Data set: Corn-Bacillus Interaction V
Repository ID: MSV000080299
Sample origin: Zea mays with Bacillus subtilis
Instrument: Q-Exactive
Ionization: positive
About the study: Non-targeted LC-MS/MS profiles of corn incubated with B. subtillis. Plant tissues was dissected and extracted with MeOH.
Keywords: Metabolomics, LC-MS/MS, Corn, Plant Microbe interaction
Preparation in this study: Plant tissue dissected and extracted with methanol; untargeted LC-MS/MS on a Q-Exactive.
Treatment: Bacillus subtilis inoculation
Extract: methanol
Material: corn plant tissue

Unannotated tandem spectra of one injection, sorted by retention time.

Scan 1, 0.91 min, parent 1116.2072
226.0062 25%, 240.0182 32%, 244.0162 22%, 247.9901 24%, 256.0131 39%, 258.0325 20%, 265.9973 57%, 268.0130 23%, 280.0125 100%, 298.0232 55%, 401.0297 30%, 457.0190 50%, 475.0315 25%, 577.0623 64%

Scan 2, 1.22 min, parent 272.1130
84.9598 35%, 125.0726 15%, 132.0461 17%, 150.0550 22%, 158.9297 17%, 176.9408 18%, 192.9137 20%, 204.9333 27%, 210.9249 13%, 214.9205 14%, 218.0850 14%, 222.9468 16%, 232.9281 100%, 250.9387 56%

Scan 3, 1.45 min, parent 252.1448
84.9608 13%, 86.0972 3%, 104.1084 20%, 136.0639 100%, 137.0673 7%, 147.0821 3%, 200.9212 6%, 210.9544 7%, 218.9322 6%, 228.9190 9%, 234.1392 30%, 235.1415 4%, 246.9280 4%, 248.9229 3%

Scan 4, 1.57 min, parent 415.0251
86.0604 4%, 86.0972 13%, 103.0136 6%, 119.0079 19%, 127.0402 7%, 132.9872 50%, 145.0305 16%, 150.0560 4%, 163.0390 100%, 164.0443 12%, 225.0168 5%, 234.9862 18%, 261.1681 4%, 283.0229 6%

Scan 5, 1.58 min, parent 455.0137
158.9974 6%, 163.0389 73%, 203.0712 5%, 211.0300 6%, 218.9997 17%, 237.0069 97%, 238.0134 6%, 255.0172 100%, 256.0232 6%, 258.0788 6%, 273.0278 83%, 292.0864 5%, 321.0329 18%, 339.0438 7%

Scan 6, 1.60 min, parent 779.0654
158.9984 11%, 163.0391 70%, 177.0092 14%, 218.9993 10%, 237.0070 100%, 238.0140 15%, 255.0171 33%, 264.9864 16%, 273.0322 11%, 275.0271 9%, 409.0152 13%, 436.9951 10%, 454.9977 42%, 456.0083 10%

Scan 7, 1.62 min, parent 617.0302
131.0030 21%, 149.0127 11%, 150.9933 26%, 158.9985 20%, 163.0390 100%, 177.0094 20%, 208.9998 18%, 220.9992 15%, 237.0071 53%, 255.0219 22%, 264.9865 44%, 283.0001 14%, 436.9954 18%, 454.9986 58%

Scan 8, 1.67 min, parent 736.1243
148.0406 3%, 163.0406 8%, 185.0424 9%, 231.0147 7%, 231.0504 3%, 249.1036 2%, 264.0210 2%, 282.0314 3%, 350.0883 3%, 366.0384 4%, 366.0799 100%, 367.0840 16%, 395.1318 23%

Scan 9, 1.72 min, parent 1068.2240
210.0074 25%, 222.0072 20%, 231.9918 27%, 240.0179 46%, 250.0020 47%, 264.0174 19%, 385.0340 36%, 403.0453 23%, 425.0289 78%, 443.0397 88%, 444.0428 20%, 485.0505 27%, 545.0712 100%, 546.0734 28%

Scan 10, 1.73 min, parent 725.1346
84.9598 23%, 147.0440 23%, 210.0074 40%, 222.0074 31%, 224.0232 25%, 231.9913 28%, 240.0179 70%, 250.0021 46%, 385.0341 39%, 425.0289 75%, 443.0397 100%, 444.0428 23%, 485.0505 26%, 545.0707 37%

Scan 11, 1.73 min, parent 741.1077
151.9794 51%, 207.9695 46%, 209.9848 66%, 219.9728 33%, 225.9802 62%, 234.9900 61%, 236.9718 59%, 237.9796 51%, 261.9793 45%, 279.9894 41%, 343.0014 30%, 397.0090 100%, 398.0143 53%, 398.9987 46%

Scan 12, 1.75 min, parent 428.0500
84.9598 10%, 222.0076 21%, 224.0233 16%, 240.0180 100%, 241.0216 11%, 242.0344 10%, 258.0284 23%, 264.0178 14%, 280.0124 32%, 282.0284 13%, 298.0228 42%, 322.0231 34%, 323.0258 6%, 340.0344 23%

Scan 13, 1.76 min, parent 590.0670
147.0442 29%, 210.0106 16%, 222.0108 27%, 224.0270 28%, 240.0179 100%, 242.0361 16%, 258.0328 22%, 264.0229 26%, 280.0122 40%, 298.0232 55%, 322.0231 63%, 340.0343 40%, 392.0001 21%, 572.0659 24%

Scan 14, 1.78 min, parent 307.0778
84.9605 4%, 145.0260 12%, 147.0456 5%, 150.9935 4%, 157.0779 3%, 158.0621 4%, 175.0886 3%, 185.0184 3%, 185.0420 100%, 186.0452 9%, 307.0780 85%

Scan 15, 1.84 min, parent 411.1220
85.0291 4%, 185.0441 4%, 203.0529 42%, 219.0210 3%, 231.1015 6%, 249.1092 100%, 250.1175 16%, 251.1281 5%, 295.1680 3%, 307.6680 3%, 357.9798 4%, 367.0764 3%, 381.2141 4%, 385.9783 4%

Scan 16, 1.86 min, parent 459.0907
86.0964 38%, 147.0453 8%, 176.9962 19%, 261.0086 21%, 261.1466 7%, 267.8124 6%, 281.1407 9%, 290.0431 10%, 299.0231 21%, 351.0942 6%, 428.0757 8%, 429.0892 8%, 440.2932 6%, 459.0899 100%

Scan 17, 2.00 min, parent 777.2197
123.0440 5%, 137.0471 5%, 153.0544 5%, 166.0499 86%, 167.0533 8%, 181.0369 12%, 194.0448 100%, 195.0483 10%, 196.0604 57%, 197.0637 6%, 212.0553 38%, 224.0554 93%, 225.0592 12%, 242.0658 21%

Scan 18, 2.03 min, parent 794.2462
85.0285 3%, 137.0472 3%, 153.0544 5%, 166.0499 18%, 181.0368 11%, 194.0448 20%, 196.0604 61%, 197.0638 7%, 212.0553 11%, 224.0554 100%, 225.0592 13%, 242.0658 51%, 243.0689 6%, 447.3458 2%

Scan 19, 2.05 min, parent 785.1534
177.0548 31%, 185.0422 48%, 240.0180 59%, 254.0336 75%, 258.0285 49%, 262.0023 35%, 270.0280 64%, 272.0438 54%, 280.0125 63%, 282.0281 46%, 294.0280 100%, 312.0382 69%, 429.0608 37%, 485.0504 56%

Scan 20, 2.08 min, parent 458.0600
84.9599 14%, 98.9753 17%, 162.9913 13%, 226.0388 13%, 237.0279 13%, 254.0334 100%, 270.0284 57%, 272.0441 75%, 288.0384 19%, 292.0120 15%, 294.0279 96%, 310.0224 13%, 312.0385 84%, 313.0419 13%

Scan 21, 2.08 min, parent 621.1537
107.0503 10%, 140.0702 12%, 150.0551 15%, 184.1698 18%, 185.0421 100%, 186.0485 7%, 203.0526 19%, 231.0476 64%, 232.0550 6%, 287.0548 14%, 379.0933 5%, 396.0901 70%, 397.0939 15%, 487.2147 6%

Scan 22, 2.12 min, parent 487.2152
84.9599 6%, 166.0499 5%, 198.0339 9%, 199.0418 4%, 216.0269 18%, 226.0299 4%, 254.0239 10%, 317.0707 8%, 373.0607 8%, 391.0714 8%, 447.0615 24%, 465.0715 33%, 466.0754 7%, 487.2147 100%

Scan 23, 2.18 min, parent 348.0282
151.9795 19%, 181.9899 41%, 209.9848 100%, 212.0012 23%, 212.9847 14%, 221.9848 23%, 225.9796 10%, 237.9799 26%, 239.9960 43%, 255.9903 44%, 265.9742 35%, 268.0168 10%, 307.0004 22%, 325.0173 14%

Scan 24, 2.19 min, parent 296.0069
84.9598 100%, 102.9702 21%, 120.9808 8%, 200.0296 18%, 201.0407 5%, 204.9336 9%, 214.9208 5%, 232.9283 40%, 246.0400 6%, 250.9384 24%, 256.0196 44%, 274.0298 10%, 277.9971 9%, 296.0073 24%

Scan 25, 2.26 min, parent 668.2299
163.0401 5%, 265.1012 6%, 281.0639 3%, 281.0916 77%, 282.0944 11%, 309.0862 100%, 310.0898 20%, 327.0971 56%, 328.1005 10%

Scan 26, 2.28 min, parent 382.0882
85.0294 6%, 106.0657 2%, 127.0403 5%, 134.0601 100%, 135.0637 10%, 136.0405 3%, 136.0627 2%, 163.0401 4%, 185.0239 5%, 220.0581 22%, 382.0896 64%

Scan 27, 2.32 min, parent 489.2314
86.0972 1%, 160.0371 4%, 161.0450 2%, 163.0390 2%, 185.0437 1%, 203.0554 1%, 240.0301 4%, 248.0565 1%, 327.1822 2%, 328.0461 2%, 489.2308 100%

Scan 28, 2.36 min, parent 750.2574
96.0182 9%, 97.0259 8%, 125.0214 7%, 128.0446 10%, 157.0478 10%, 169.0472 17%, 185.0421 29%, 203.0524 10%, 231.0475 31%, 363.1418 92%, 364.1455 21%, 379.0874 100%, 380.0904 24%, 410.1054 17%

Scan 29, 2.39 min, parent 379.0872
83.0105 19%, 95.0104 53%, 96.0182 45%, 97.0261 63%, 113.0209 55%, 114.0291 13%, 125.0209 36%, 127.0366 38%, 128.0446 22%, 139.0365 13%, 141.0521 58%, 157.0473 53%, 169.0472 100%, 379.0874 22%

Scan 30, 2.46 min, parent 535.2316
86.0975 7%, 89.0606 5%, 179.0501 5%, 211.1342 4%, 287.0258 5%, 287.0548 100%, 288.0584 21%, 308.0933 3%, 429.2187 6%, 431.1903 17%, 503.2093 11%, 504.2186 3%, 517.2308 14%, 535.2355 48%

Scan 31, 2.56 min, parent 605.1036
140.0682 40%, 141.0716 4%, 271.0598 100%, 272.0632 18%, 605.1117 2%

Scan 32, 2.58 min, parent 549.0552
337.0700 10%, 359.0073 12%, 377.0180 100%, 378.0217 20%, 379.0881 10%, 395.0288 24%, 405.0970 10%, 423.1073 8%, 477.1171 6%, 495.1289 14%, 503.0494 29%, 504.0523 8%, 513.1390 10%, 521.0597 6%

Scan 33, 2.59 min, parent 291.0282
84.9598 100%, 97.0285 17%, 98.9753 11%, 102.9703 18%, 116.9859 9%, 128.9860 13%, 146.9965 10%, 170.9965 8%, 219.0174 9%, 237.0281 8%, 261.0336 74%, 268.0128 44%, 270.0389 39%, 286.0230 19%

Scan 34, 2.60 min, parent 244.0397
84.9604 10%, 86.0971 8%, 105.0343 11%, 121.1022 10%, 123.0815 9%, 125.0977 9%, 169.0882 10%, 179.9993 23%, 191.1094 9%, 197.0126 43%, 198.0105 100%, 215.0244 21%, 216.0209 22%, 220.9952 9%

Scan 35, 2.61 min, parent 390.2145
136.0619 8%, 149.0234 100%, 150.0269 5%, 166.0501 10%, 167.0340 10%, 194.0449 11%, 212.0579 3%, 390.2137 64%

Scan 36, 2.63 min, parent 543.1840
86.0971 3%, 137.0598 15%, 161.0615 4%, 175.0779 4%, 185.0451 4%, 203.0554 3%, 211.0728 5%, 279.1032 2%, 291.1042 2%, 311.1319 4%, 333.1151 3%, 345.1166 2%, 395.1315 2%, 543.1837 100%

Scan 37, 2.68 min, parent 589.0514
116.9859 4%, 303.0500 5%, 341.0031 5%, 359.0068 13%, 377.0181 100%, 378.0214 17%, 395.0288 24%, 396.0304 4%, 419.0298 5%, 503.0491 21%, 504.0542 7%, 521.0716 5%, 527.0491 10%, 528.0532 4%

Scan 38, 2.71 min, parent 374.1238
85.0290 4%, 86.0972 10%, 95.0503 9%, 110.0610 4%, 137.0613 11%, 152.0723 12%, 163.0390 100%, 164.0441 9%, 166.0498 38%, 191.1091 7%, 194.0448 39%, 212.0922 20%, 227.0946 10%, 227.1299 6%

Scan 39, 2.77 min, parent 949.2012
91.9271 6%, 185.0446 14%, 239.1594 5%, 276.1588 4%, 309.0406 6%, 332.3209 4%, 338.0440 6%, 339.0518 8%, 430.0536 4%, 471.0893 100%, 472.1013 26%, 501.1005 71%, 502.1145 24%, 720.1039 5%

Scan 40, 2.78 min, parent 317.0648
153.0185 3%, 254.2149 2%, 257.0473 2%, 272.0915 11%, 272.2224 8%, 273.0986 2%, 273.2254 3%, 274.0468 3%, 285.0389 5%, 298.2374 3%, 300.0913 2%, 302.0415 15%, 303.0443 4%, 317.0653 100%

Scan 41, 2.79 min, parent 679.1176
89.0598 21%, 385.0235 50%, 386.0337 11%, 389.0232 17%, 401.0174 27%, 403.0337 100%, 404.0363 23%, 413.0258 20%, 419.0376 12%, 421.0520 13%, 431.0311 21%, 469.0526 20%, 487.0551 44%, 488.0673 16%

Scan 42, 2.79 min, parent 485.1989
86.0970 1%, 323.1464 6%, 485.1994 100%

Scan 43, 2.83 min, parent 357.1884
85.0286 17%, 90.9775 5%, 117.0343 4%, 129.0558 2%, 145.0285 32%, 177.0547 100%, 178.0589 7%, 288.1595 7%, 329.0685 3%, 357.1880 94%

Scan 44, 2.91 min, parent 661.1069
177.0571 17%, 385.0226 56%, 389.0205 30%, 390.0291 17%, 395.0065 31%, 403.0330 100%, 404.0459 17%, 413.0171 66%, 414.0302 17%, 431.0280 69%, 432.0404 17%, 469.0519 19%, 487.0537 45%, 488.0680 16%

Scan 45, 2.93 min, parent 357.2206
86.0965 22%, 146.1193 7%, 147.0441 43%, 185.1653 14%, 225.1309 30%, 242.0933 20%, 253.1221 35%, 259.1243 11%, 271.1320 29%, 286.1472 8%, 288.1588 100%, 289.1620 24%, 340.1982 8%, 357.2240 27%

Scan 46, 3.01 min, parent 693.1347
368.2855 17%, 385.0222 43%, 389.0234 8%, 401.0253 29%, 402.0265 7%, 403.0331 100%, 404.0450 22%, 417.0534 9%, 419.0351 7%, 421.0512 9%, 441.0539 6%, 469.0505 10%, 470.0530 8%, 501.0789 6%

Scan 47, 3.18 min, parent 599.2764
145.0618 5%, 149.0616 9%, 177.0572 9%, 181.0886 8%, 182.0958 6%, 192.0800 5%, 209.0810 27%, 210.0886 14%, 241.0525 3%, 326.1782 27%, 327.1867 6%, 329.0649 20%, 470.2404 8%, 599.2743 100%

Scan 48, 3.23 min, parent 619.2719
81.0343 5%, 89.0603 6%, 133.0875 4%, 140.0693 5%, 166.0501 60%, 167.0554 5%, 193.1254 15%, 194.0450 83%, 195.0500 4%, 211.1333 42%, 212.0556 49%, 213.0634 4%, 216.1259 5%, 287.0547 100%

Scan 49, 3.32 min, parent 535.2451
84.0809 31%, 165.1413 35%, 179.0498 5%, 222.1157 5%, 287.0547 100%, 288.0628 16%, 299.0644 7%, 339.0915 12%, 398.1322 15%, 404.1526 5%, 432.1511 7%, 464.1716 32%, 465.1855 13%, 535.2441 21%

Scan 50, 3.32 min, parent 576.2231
235.0820 10%, 262.0933 17%, 280.0995 20%, 312.1308 10%, 319.1106 20%, 337.1217 74%, 338.1295 14%, 365.1161 19%, 369.1487 43%, 397.1430 35%, 398.1528 11%, 429.1691 100%, 430.1724 24%, 501.1938 33%

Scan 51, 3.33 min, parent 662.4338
99.0814 3%, 101.0970 7%, 115.0769 11%, 117.0911 100%, 118.0958 7%, 121.0661 7%, 127.0402 2%, 175.1330 47%, 176.1380 3%, 233.1788 22%, 291.2199 4%, 309.2296 3%, 447.3550 8%, 483.3528 13%

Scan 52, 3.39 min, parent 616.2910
81.0708 13%, 140.0705 12%, 231.0473 13%, 273.1889 13%, 280.1405 11%, 291.1953 39%, 292.2009 10%, 298.1465 22%, 366.2173 11%, 382.1620 11%, 451.2259 100%, 452.2303 34%, 453.2359 6%, 469.2360 33%

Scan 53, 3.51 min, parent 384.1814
81.0707 8%, 105.0700 100%, 106.0741 7%, 123.1179 6%, 145.1035 5%, 196.0308 4%, 202.1091 10%, 232.9282 36%, 244.1369 8%, 250.9428 25%, 261.1570 5%, 342.2094 16%, 368.7359 5%

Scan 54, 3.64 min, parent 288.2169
90.9767 40%, 109.0294 5%, 127.0391 8%, 212.1069 9%, 220.9348 12%, 225.0467 5%, 228.0930 22%, 229.0974 22%, 229.1372 26%, 230.1405 5%, 242.1050 35%, 257.1037 5%, 257.1284 100%, 258.1313 14%

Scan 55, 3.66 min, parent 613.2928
95.0375 6%, 103.0198 5%, 105.0719 5%, 109.1018 7%, 145.0620 7%, 149.0606 6%, 287.0582 7%, 340.1977 17%, 341.2021 7%, 484.2551 8%, 569.1837 6%, 613.2881 100%

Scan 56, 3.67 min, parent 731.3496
82.0984 6%, 126.0805 7%, 128.0491 7%, 152.0712 7%, 365.1534 8%, 387.1795 7%, 503.0406 7%, 518.2532 7%, 569.2990 14%, 570.3016 10%, 698.0667 9%, 731.3459 100%

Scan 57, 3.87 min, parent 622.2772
203.0453 3%, 221.0551 3%, 278.0791 17%, 287.0578 3%, 288.0613 4%, 296.0858 3%, 349.1813 24%, 350.1895 5%, 475.2319 13%, 493.2344 66%, 494.2370 26%, 577.2695 4%, 604.2751 5%, 622.2770 100%

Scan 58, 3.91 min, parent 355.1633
90.9767 53%, 102.0926 52%, 160.0392 29%, 175.0629 16%, 188.0685 40%, 202.0842 100%, 203.0916 89%, 204.0987 15%, 220.9349 46%, 276.1592 36%, 288.9267 15%, 294.1756 21%, 308.9053 17%, 355.1627 71%

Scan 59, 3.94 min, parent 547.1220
78.1005 2%, 86.0971 2%, 142.8147 2%, 146.0355 2%, 177.1900 2%, 184.0760 20%, 187.0365 16%, 201.0523 19%, 218.0550 16%, 352.0555 57%, 353.0602 17%, 489.5426 2%, 529.1183 2%, 547.1205 100%

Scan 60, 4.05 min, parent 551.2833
81.0709 3%, 91.0696 2%, 184.0761 10%, 195.1564 2%, 303.0522 5%, 465.1541 10%, 508.4580 3%, 551.2828 100%

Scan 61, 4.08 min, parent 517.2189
80.9485 2%, 81.0707 2%, 137.0613 7%, 143.0869 2%, 277.1809 4%, 305.1068 3%, 349.2042 8%, 350.2079 3%, 405.1768 5%, 405.2250 100%, 406.2288 30%, 517.2161 17%

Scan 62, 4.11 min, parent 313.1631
81.0708 4%, 84.9606 9%, 174.9015 4%, 192.9136 12%, 194.1569 8%, 209.1150 100%, 210.1181 15%, 210.9239 4%, 232.9320 9%, 236.1689 7%, 248.9011 17%, 266.9154 10%, 267.9323 4%, 292.1283 8%

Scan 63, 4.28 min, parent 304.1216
80.9487 4%, 90.9778 5%, 95.0864 6%, 113.0607 6%, 171.0353 4%, 177.0939 5%, 199.0672 4%, 263.0992 13%, 263.1296 7%, 281.0778 5%, 281.1058 100%, 282.1091 14%, 299.1160 40%, 300.1190 7%

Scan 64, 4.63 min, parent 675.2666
497.1830 15%, 498.1937 8%, 499.1924 3%, 511.2032 2%, 556.1973 2%, 557.2083 3%, 643.2399 12%, 644.2467 22%, 645.2532 12%, 646.2562 3%, 657.2520 11%, 658.2726 6%, 659.2739 3%, 675.2667 100%

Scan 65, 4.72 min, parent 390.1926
105.0699 4%, 149.0235 100%, 150.0269 5%, 167.0340 10%, 255.0905 6%, 267.0901 9%, 269.1062 14%, 273.1007 4%, 285.1004 11%, 287.1203 3%, 331.1642 3%, 349.1689 9%, 355.1923 3%, 367.1799 9%

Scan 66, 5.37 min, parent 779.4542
85.0285 2%, 86.0965 11%, 124.9998 5%, 184.0733 100%, 185.0768 3%, 283.1510 6%, 501.2301 11%, 502.2338 3%, 519.2923 12%, 520.2957 4%, 779.4550 57%

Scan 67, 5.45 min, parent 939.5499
497.1812 21%, 498.1837 9%, 524.1806 8%, 556.1953 82%, 557.1974 46%, 558.1959 13%, 569.2045 10%, 597.1987 9%, 629.2249 100%, 630.2272 62%, 631.2267 18%, 661.2512 41%, 662.2531 24%, 663.2508 9%

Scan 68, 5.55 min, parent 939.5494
497.1812 22%, 498.1841 11%, 524.1670 8%, 556.1954 90%, 557.1974 49%, 558.1963 16%, 569.2044 10%, 597.1993 12%, 629.2245 100%, 630.2272 58%, 631.2256 20%, 661.2507 43%, 662.2532 25%, 663.2512 9%

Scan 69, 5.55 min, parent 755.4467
134.9817 6%, 137.0598 7%, 184.0733 5%, 277.1794 4%, 306.2783 9%, 319.1872 3%, 337.2730 3%, 349.1986 9%, 611.4295 3%, 643.4544 100%, 644.4578 50%, 645.4613 8%, 661.4665 3%, 755.4470 33%

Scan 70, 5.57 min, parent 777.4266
81.0701 4%, 86.0965 12%, 124.9998 5%, 137.0597 6%, 156.9638 7%, 184.0733 100%, 196.9954 5%, 277.1796 7%, 371.1806 20%, 451.2186 4%, 499.2064 15%, 521.1885 13%, 589.4454 8%, 777.4281 37%

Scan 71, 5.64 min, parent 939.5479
497.1807 22%, 498.1833 9%, 524.1664 8%, 556.1953 86%, 557.1972 46%, 558.1964 16%, 569.2034 9%, 597.1993 9%, 629.2244 100%, 630.2271 56%, 631.2256 19%, 661.2509 39%, 662.2537 24%, 663.2539 7%

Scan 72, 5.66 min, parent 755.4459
81.0700 4%, 134.9819 7%, 137.0597 6%, 184.0735 5%, 277.1794 5%, 306.2782 10%, 331.1868 4%, 349.1983 9%, 611.4304 4%, 643.4542 100%, 644.4575 54%, 645.4617 8%, 660.2559 9%, 755.4468 38%

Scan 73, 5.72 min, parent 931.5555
313.2741 22%, 516.2155 58%, 517.2164 21%, 575.2291 31%, 593.2374 26%, 603.2239 100%, 604.2275 44%, 621.2348 78%, 622.2370 34%, 635.2495 86%, 636.2534 37%, 653.2599 66%, 654.2634 25%, 655.2767 25%

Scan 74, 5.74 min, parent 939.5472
497.1802 16%, 498.1829 8%, 524.1672 6%, 556.1956 81%, 557.1972 45%, 558.1967 14%, 569.2041 8%, 597.1987 9%, 629.2249 100%, 630.2274 64%, 631.2258 18%, 661.2510 45%, 662.2540 23%, 663.2508 8%

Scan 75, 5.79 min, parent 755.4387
81.0689 10%, 95.0843 8%, 137.0596 41%, 203.1795 9%, 231.1745 12%, 249.1850 9%, 277.1792 52%, 295.1898 17%, 337.2724 9%, 613.4464 40%, 643.4539 100%, 644.4573 44%, 645.4673 21%, 755.4465 29%

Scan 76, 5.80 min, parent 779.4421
81.0700 2%, 86.0965 11%, 95.0857 2%, 124.9998 6%, 137.0612 2%, 184.0733 100%, 185.0771 3%, 277.1800 3%, 667.4537 24%, 668.4577 10%, 669.4669 2%, 779.4445 7%

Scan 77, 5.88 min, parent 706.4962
327.0775 14%, 383.1406 35%, 384.1439 8%, 439.2029 62%, 440.2063 15%, 495.2655 100%, 496.2688 27%, 497.2724 3%, 551.3280 50%, 552.3310 16%, 607.3906 50%, 608.3939 18%, 663.4533 33%, 664.4568 12%

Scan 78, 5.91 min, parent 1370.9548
327.0779 6%, 383.1403 19%, 384.1442 5%, 439.2030 48%, 440.2065 15%, 495.2655 100%, 496.2684 31%, 551.3279 49%, 552.3309 19%, 607.3903 41%, 608.3942 19%, 663.4536 59%, 664.4567 32%, 708.5104 6%

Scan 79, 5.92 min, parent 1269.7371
461.2321 3%, 547.2699 18%, 548.2729 7%, 607.2913 100%, 608.2944 40%, 609.2970 4%

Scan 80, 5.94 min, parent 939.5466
497.1799 20%, 498.1832 7%, 524.1790 6%, 556.1955 90%, 557.1977 47%, 558.1968 15%, 569.2014 9%, 597.2006 11%, 629.2245 100%, 630.2278 52%, 631.2245 15%, 661.2504 40%, 662.2535 25%, 663.2506 11%

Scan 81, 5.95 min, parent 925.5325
525.2139 85%, 526.2150 75%, 527.2131 46%, 543.2231 62%, 544.2252 44%, 555.1868 37%, 556.1931 84%, 560.2261 47%, 587.2126 38%, 588.2114 36%, 629.2242 100%, 630.2244 62%, 646.2248 42%, 647.2314 46%

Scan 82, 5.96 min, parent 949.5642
463.2220 10%, 495.2456 11%, 611.2500 15%, 621.2463 13%, 627.2667 11%, 628.2461 19%, 629.2592 33%, 630.2747 11%, 639.2445 34%, 640.2616 13%, 670.2626 63%, 671.2698 100%, 672.2721 40%, 949.5618 19%

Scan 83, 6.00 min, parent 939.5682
219.1744 27%, 497.1815 18%, 498.1831 10%, 524.1658 9%, 556.1953 99%, 557.1976 55%, 558.1955 16%, 569.2040 11%, 597.1996 11%, 629.2244 100%, 630.2269 60%, 631.2257 18%, 661.2507 39%, 662.2529 25%

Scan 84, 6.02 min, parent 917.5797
479.2437 8%, 503.2446 12%, 537.2484 8%, 547.2331 6%, 551.2648 100%, 552.2695 64%, 553.2747 14%, 565.2440 9%, 579.2616 11%, 607.2539 8%, 639.2821 26%, 640.2841 11%, 641.2639 7%, 917.5786 14%

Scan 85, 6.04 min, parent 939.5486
497.1808 25%, 498.1829 12%, 524.1673 11%, 556.1953 100%, 557.1974 58%, 558.1955 15%, 569.2031 11%, 597.1981 11%, 629.2243 94%, 630.2272 54%, 631.2253 22%, 661.2505 39%, 662.2534 24%, 663.2541 8%

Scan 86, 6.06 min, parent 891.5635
423.2182 64%, 424.2221 30%, 495.2401 17%, 496.2467 16%, 527.2650 14%, 569.2788 22%, 570.2617 27%, 571.2547 73%, 572.2584 26%, 612.2580 73%, 613.2639 100%, 614.2683 33%, 849.5535 12%, 891.5646 20%

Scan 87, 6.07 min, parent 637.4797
177.0546 17%, 205.1337 20%, 223.1441 100%, 251.1385 41%, 269.1491 97%, 311.1593 41%, 353.2068 25%, 363.2638 19%, 381.2748 56%, 423.2851 58%, 465.3321 31%, 577.4577 32%, 578.4614 17%, 637.4796 18%

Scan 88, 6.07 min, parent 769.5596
242.1538 21%, 243.1412 9%, 260.1641 24%, 270.1484 22%, 288.1588 46%, 289.1666 8%, 306.1689 33%, 316.1540 23%, 334.1642 100%, 335.1678 21%, 352.1754 83%, 353.1791 17%, 408.2383 34%, 409.2406 8%

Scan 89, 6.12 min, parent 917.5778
503.2441 43%, 521.2568 18%, 551.2650 100%, 552.2701 74%, 553.2756 23%, 565.2440 35%, 579.2612 43%, 581.2399 37%, 599.2518 21%, 607.2548 35%, 639.2814 51%, 640.2844 31%, 885.5534 21%, 917.5766 27%

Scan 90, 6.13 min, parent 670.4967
164.0707 17%, 182.0810 29%, 208.1334 54%, 209.1393 15%, 210.0760 36%, 228.0908 16%, 250.1436 100%, 251.1471 34%, 294.1332 38%, 312.1487 13%, 350.2021 14%, 396.2753 22%, 456.3050 14%, 610.4684 26%

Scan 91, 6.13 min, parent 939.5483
497.1818 21%, 498.1839 11%, 524.1661 7%, 556.1954 98%, 557.1974 53%, 558.1965 15%, 569.2043 12%, 597.1992 10%, 629.2243 100%, 630.2266 63%, 631.2248 18%, 661.2504 39%, 662.2533 23%, 663.2502 7%
